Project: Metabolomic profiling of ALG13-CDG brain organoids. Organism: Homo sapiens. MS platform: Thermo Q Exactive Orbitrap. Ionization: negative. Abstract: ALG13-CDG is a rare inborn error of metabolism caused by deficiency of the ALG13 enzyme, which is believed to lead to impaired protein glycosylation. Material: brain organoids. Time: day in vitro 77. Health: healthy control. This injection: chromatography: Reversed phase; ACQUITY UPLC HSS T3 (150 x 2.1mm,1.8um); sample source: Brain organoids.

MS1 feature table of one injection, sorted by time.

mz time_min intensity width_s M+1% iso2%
116.983 14.92 2.2e6 23 - -
113.061 14.92 1.6e6 21 - -
78.959 14.92 1.4e6 26 - -
159.066 14.92 1.3e6 52 - -
171.066 14.92 1.2e6 39 - -
156.067 14.92 1.2e6 31 - -
275.017 14.93 8.9e5 17 - -
88.988 14.96 7.2e6 27 - -
274.981 14.96 6.1e5 14 - -
268.916 14.97 1.6e6 12 11 -
116.929 14.98 1.6e7 8 - -
168.991 14.98 1.0e7 14 - -
284.911 14.98 3.0e6 14 - -
354.983 14.98 6.6e5 10 - -
333.091 14.99 9.0e5 15 15 -
206.968 14.99 1.5e6 19 - -
370.978 15.00 1.0e6 11 - -
138.980 15.01 7.6e5 28 - -
133.014 15.02 1.3e7 5 - -
175.025 15.04 6.2e5 30 - -
155.072 15.05 8.1e6 34 - -
173.082 15.05 7.3e6 35 8 -
111.082 15.05 4.6e6 34 7 -
147.030 15.05 2.9e6 8 - -
280.158 15.05 2.1e6 32 13 6
200.129 15.05 1.2e6 57 - -
402.995 15.06 4.9e6 17 - -
130.944 15.10 1.0e7 17 - -
127.077 15.10 5.0e6 66 - -
129.092 15.10 9.3e5 25 - -
156.075 15.11 6.8e5 34 - -
442.017 15.11 5.8e5 22 - -
133.014 15.14 1.2e7 3 - -
185.009 15.15 3.3e6 5 - -
194.997 15.16 5.5e5 12 - -
133.014 15.20 1.3e7 4 - -
119.035 15.20 4.3e6 6 - -
97.030 15.20 7.0e5 16 - -
185.009 15.21 4.3e6 12 7 -
99.006 15.21 6.4e5 45 - -
158.893 15.25 5.9e5 108 - -
172.958 15.26 1.7e6 41 - -
145.087 15.27 9.2e6 9 - -
119.035 15.29 5.4e6 9 - -
113.022 15.29 1.4e6 48 - -
161.082 15.29 8.6e5 31 - -
133.014 15.30 1.3e7 9 - -
145.087 15.30 1.2e7 2 - -
175.098 15.30 8.0e6 27 9 -
147.030 15.30 2.9e6 39 - -
130.944 15.31 1.0e7 5 - -
130.944 15.35 1.1e7 6 - -
208.134 15.35 2.7e6 94 13 -
169.012 15.36 7.7e5 45 - -
178.973 15.36 6.8e5 44 - -
212.075 15.37 1.4e7 51 - -
145.087 15.38 1.5e7 5 - -
223.020 15.43 1.3e6 47 - -
165.019 15.43 8.5e5 16 - -
130.944 15.47 1.1e7 5 - -
143.035 15.51 9.3e6 8 - -
115.004 15.52 9.0e5 58 - -
119.035 15.53 4.8e6 8 - -
116.929 15.55 1.7e7 6 - -
130.944 15.55 1.2e7 4 - -
116.921 15.55 3.1e6 32 - -
116.929 15.59 1.6e7 5 - -
130.944 15.59 1.1e7 5 - -
210.150 15.63 7.4e5 62 - -
173.009 15.64 8.3e6 9 6 1
200.093 15.64 3.9e6 13 11 -
129.019 15.64 2.8e6 19 - -
114.934 15.64 8.6e5 4 - -
112.937 15.64 8.3e5 19 - -
143.035 15.66 1.4e7 9 7 -
158.082 15.66 1.0e6 48 - -
191.020 15.68 1.9e6 5 - -
116.929 15.70 1.6e7 3 - -
145.087 15.70 1.1e7 2 - -
99.045 15.70 3.4e6 23 5 -
114.934 15.70 8.8e5 10 - -
186.114 15.71 1.4e6 29 - -
130.944 15.73 1.1e7 6 - -
119.035 15.73 5.2e6 13 - -
191.020 15.73 4.0e6 3 - -
127.077 15.73 3.6e6 10 - -
133.014 15.75 9.0e6 11 - -
116.921 15.75 2.9e6 10 - -
448.004 15.75 1.5e6 22 - -
664.118 15.77 1.4e6 12 24 -
853.048 15.78 6.4e5 15 26 -
191.020 15.79 7.8e6 3 - -
212.075 15.82 1.2e7 10 - -
130.944 15.82 9.4e6 3 - -
266.900 15.82 1.8e6 12 - -
206.049 15.82 6.2e5 11 - -
141.017 15.83 1.4e7 3 - -
174.023 15.83 3.5e6 13 6 4
440.132 15.83 1.7e6 14 20 -
78.959 15.83 1.2e6 20 - -
